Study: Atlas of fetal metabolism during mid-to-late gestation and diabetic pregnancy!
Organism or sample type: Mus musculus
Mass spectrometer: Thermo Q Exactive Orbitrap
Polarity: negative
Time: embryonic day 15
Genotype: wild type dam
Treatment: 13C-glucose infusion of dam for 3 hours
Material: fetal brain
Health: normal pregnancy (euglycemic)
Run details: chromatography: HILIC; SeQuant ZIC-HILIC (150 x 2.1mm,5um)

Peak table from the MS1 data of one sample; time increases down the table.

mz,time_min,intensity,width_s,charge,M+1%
190.9914,8.54,6.1e4,22,-,-
144.0051,8.54,5.4e4,25,-,-
517.1105,8.54,5.0e4,16,-,-
147.0087,8.54,4.8e4,32,-,-
210.0616,8.54,4.4e4,16,-,-
294.9928,8.54,3.7e4,19,-,-
191.0114,8.54,3.5e4,25,-,-
326.0379,8.54,3.3e4,13,-,-
364.0111,8.54,3.2e4,13,-,-
288.0052,8.54,3.0e4,16,-,-
129.0016,8.54,3.0e4,28,-,-
382.9947,8.54,2.8e4,19,-,-
421.1159,8.54,2.8e4,13,-,-
417.0514,8.54,2.7e4,16,-,-
399.0406,8.54,2.7e4,16,-,-
372.9700,8.54,2.6e4,22,-,-
328.0446,8.54,2.4e4,13,-,-
134.9599,8.54,2.3e4,41,-,-
246.9610,8.54,2.1e4,38,-,-
316.0337,8.59,2.1e5,19,-,-
611.0894,8.59,2.0e5,19,-,-
379.0276,8.59,1.8e5,19,1,18
817.1088,8.59,1.8e5,13,-,-
258.0379,8.59,1.7e5,22,-,-
515.0542,8.59,1.5e5,16,-,-
120.9795,8.59,1.4e5,16,-,-
533.0649,8.59,1.2e5,16,-,-
448.0035,8.59,1.1e5,19,-,-
431.0379,8.59,1.0e5,19,-,-
628.0557,8.59,9.6e4,16,-,-
229.0823,8.59,8.9e4,22,-,-
290.9672,8.59,7.9e4,19,-,-
166.0133,8.59,7.9e4,28,-,-
130.0608,8.59,7.8e4,19,-,-
150.0385,8.59,7.3e4,13,-,-
211.0247,8.59,7.1e4,19,-,-
447.9900,8.59,6.9e4,19,-,-
190.9483,8.59,6.8e4,25,-,-
425.7875,8.59,6.0e4,13,-,-
659.0388,8.59,5.9e4,13,-,-
